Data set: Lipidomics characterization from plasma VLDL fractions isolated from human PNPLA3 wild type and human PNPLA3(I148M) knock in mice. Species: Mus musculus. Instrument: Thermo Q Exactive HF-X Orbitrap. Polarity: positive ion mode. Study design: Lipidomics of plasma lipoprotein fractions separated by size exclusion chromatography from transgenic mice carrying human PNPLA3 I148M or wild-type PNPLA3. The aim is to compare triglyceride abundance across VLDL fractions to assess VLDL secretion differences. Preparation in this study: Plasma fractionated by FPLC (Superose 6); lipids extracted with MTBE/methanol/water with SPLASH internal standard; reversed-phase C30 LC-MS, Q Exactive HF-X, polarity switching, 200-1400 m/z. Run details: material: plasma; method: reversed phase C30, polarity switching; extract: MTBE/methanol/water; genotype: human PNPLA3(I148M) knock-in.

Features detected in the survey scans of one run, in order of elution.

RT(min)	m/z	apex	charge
16.22	218.1081	1.3e5	-
16.22	267.1930	1.3e5	-
16.22	665.6012	1.2e5	-
16.22	337.1606	1.2e5	-
16.24	378.3207	1.4e5	-
16.25	288.9219	2.0e5	-
16.25	476.3068	1.3e5	-
16.25	240.1706	1.1e5	-
16.27	343.2244	1.6e5	-
16.28	541.4510	1.3e5	-
16.30	542.4269	1.6e5	-
16.31	252.1448	2.1e5	-
16.31	217.1197	1.1e5	-
16.31	281.1599	1.1e5	-
16.34	266.1385	1.2e5	-
16.36	601.4723	1.2e5	-
16.37	265.0035	1.5e5	-
16.39	712.6095	3.2e5	1
16.39	219.0859	1.3e5	-
16.39	381.1496	1.2e5	-
16.40	717.5637	2.4e5	-
16.40	275.1172	1.5e5	-
16.40	668.6181	1.2e5	-
16.42	244.1405	1.6e5	-
16.42	240.1900	1.3e5	-
16.42	790.5895	1.3e5	-
16.43	506.5131	1.7e5	-
16.45	369.3513	2.8e5	-
16.46	588.5565	2.8e5	-
16.46	606.5097	1.9e5	-
16.46	409.1985	1.2e5	-
16.48	506.4727	3.1e5	1
16.48	277.2021	1.3e5	-
16.49	221.1013	1.1e5	-
16.50	293.1722	1.4e5	-
16.50	413.3238	1.3e5	-
16.50	222.1348	1.2e5	-
16.55	1000.9023	1.5e5	-
16.56	679.6355	1.3e5	-
16.58	648.5721	3.7e5	1
16.58	802.6327	1.4e5	-
16.61	275.1170	1.2e5	-
16.62	773.6538	3.1e5	1
16.62	804.5929	2.4e5	-
16.62	610.5197	1.6e5	-
16.62	235.1915	1.2e5	-
16.64	550.5395	1.3e5	-
16.67	331.2092	1.7e5	-
16.67	452.3583	1.6e5	-
16.67	381.3405	1.3e5	-
16.67	309.1673	1.2e5	-
16.68	505.5096	4.3e5	-
16.68	764.6405	1.6e5	-
16.68	341.1570	1.4e5	-
16.70	638.5728	2.3e5	-
16.70	268.1022	1.5e5	-
16.70	429.3190	1.3e5	-
16.70	848.6535	1.2e5	-
16.74	577.5682	3.1e5	-
16.74	209.1649	1.4e5	-
16.74	215.1755	1.4e5	-
16.74	282.1175	1.3e5	-
16.76	229.1047	1.2e5	-
16.77	222.1349	1.2e5	-
16.77	216.1457	1.2e5	-
16.80	263.1866	1.2e5	-
16.81	405.1257	1.5e5	-
16.83	806.6069	3.0e5	1
16.83	413.3239	1.3e5	-
16.83	281.1597	1.2e5	-
16.84	356.9093	1.4e5	-
16.84	716.5527	1.1e5	-
16.86	799.6689	2.6e5	1
16.86	774.6377	1.3e5	-
16.86	335.2191	1.2e5	-
16.86	295.1513	1.2e5	-
16.88	337.1379	1.5e5	-
16.89	240.1706	1.2e5	-
16.89	392.2880	1.2e5	-
16.89	238.1661	1.2e5	-
16.89	256.1907	1.1e5	-
16.90	279.1574	1.4e5	-
16.90	339.2140	1.3e5	-
16.90	249.1556	1.3e5	-
16.92	337.1604	1.3e5	-
16.92	689.6440	1.2e5	-
16.94	551.2410	1.6e5	-
16.94	578.5709	1.3e5	-
16.95	333.2398	1.6e5	-
16.97	959.2868	5.3e5	-
16.97	974.3026	2.0e5	1
16.97	381.1495	1.3e5	-
16.97	476.3071	1.2e5	-
16.97	240.1531	1.2e5	-
16.98	960.2875	5.4e5	1
16.98	977.2975	3.7e5	1
16.98	744.6732	1.8e5	-
16.98	973.3023	1.6e5	-
16.98	747.5237	1.5e5	-
16.98	340.3323	1.2e5	-
16.99	835.6671	3.9e5	1
16.99	679.6347	1.5e5	-
16.99	228.1457	1.5e5	-
16.99	258.1562	1.4e5	-
16.99	281.2335	1.4e5	-
16.99	751.6331	1.3e5	-
16.99	365.1924	1.3e5	-
16.99	268.1021	1.2e5	-
16.99	748.5217	1.2e5	-
16.99	353.2296	1.2e5	-
17.01	824.6542	2.3e5	-
17.01	740.5786	1.5e5	-
17.01	759.6739	1.3e5	-
17.01	270.1561	1.2e5	-
17.02	214.1802	1.4e5	-
17.02	228.1169	1.4e5	-
17.02	339.2140	1.3e5	-
17.02	430.3643	1.3e5	-
17.02	266.1476	1.2e5	-
17.04	329.1934	2.1e5	-
17.04	723.5168	1.2e5	-
17.04	315.1226	1.1e5	-
17.05	207.1493	1.3e5	-
17.05	210.0985	1.1e5	-
17.07	716.5526	1.3e5	-
17.08	453.3982	1.5e5	-
17.08	798.7208	1.3e5	-
17.10	552.4780	5.0e5	1
17.10	816.6482	1.9e5	-
17.10	392.2880	1.6e5	-
17.10	372.2803	1.5e5	-
17.10	541.4511	1.2e5	-
17.11	563.4439	4.5e5	1
17.11	961.8319	3.5e5	1
17.11	729.6888	2.3e5	-
17.11	660.6114	1.2e5	-
17.11	251.1254	1.2e5	-
17.11	703.5404	1.2e5	-
17.13	939.8498	4.0e5	1
17.13	558.4889	3.8e5	-
17.13	713.6623	3.0e5	-
17.13	730.6894	1.9e5	-
17.13	843.7665	1.2e5	-
17.13	263.1866	1.2e5	-
17.14	782.6069	3.6e5	1
17.16	790.6330	2.1e5	-
17.16	760.5807	1.3e5	-
17.16	208.0394	1.3e5	-
17.17	810.6845	3.2e5	-
17.17	549.4846	2.2e5	-
17.17	559.4921	1.8e5	-
17.17	241.0696	1.5e5	-
17.17	251.2230	1.3e5	-
17.17	409.2550	1.3e5	-
17.17	218.1081	1.2e5	-
17.19	390.2982	1.3e5	-
17.19	341.1570	1.2e5	-
17.20	546.2857	1.5e5	-
17.20	240.1530	1.4e5	-
17.20	270.1559	1.2e5	-
17.20	315.1225	1.1e5	-
17.20	800.6534	1.1e5	-
17.22	809.6521	1.8e5	-
17.22	740.5788	1.5e5	-
17.22	204.1240	1.2e5	-
17.23	277.2020	1.3e5	-
17.25	338.2175	1.4e5	-
17.25	272.9697	1.3e5	-
17.26	321.2644	1.3e5	-
17.26	1000.9020	1.2e5	-
17.28	430.3645	1.3e5	-
17.29	522.5079	1.2e5	-
17.30	578.5707	1.9e5	-
17.30	758.6068	1.4e5	-
17.30	726.6112	1.3e5	-
17.30	364.3055	1.1e5	-
17.30	245.1361	1.1e5	-
17.32	258.1561	1.3e5	-
17.32	716.5522	1.2e5	-
17.32	341.1569	1.2e5	-
17.32	679.6351	1.2e5	-
17.32	466.3754	1.2e5	-
17.33	619.5964	1.2e5	-
17.35	784.6669	3.2e5	-
17.36	456.4202	2.0e5	-
17.36	340.3323	1.2e5	-
17.38	437.1934	1.3e5	-
17.39	408.3323	1.6e5	-
17.39	230.1752	1.2e5	-
17.39	265.1322	1.2e5	-
17.44	343.2457	1.6e5	-
17.44	282.1176	1.3e5	-
17.44	703.5401	1.3e5	-
17.45	815.6939	1.7e5	-
17.45	238.1660	1.2e5	-
17.47	503.4939	1.6e5	-
17.47	744.6734	1.6e5	-
17.47	557.4460	1.3e5	-
17.47	770.6900	1.3e5	-
17.47	271.1764	1.3e5	-
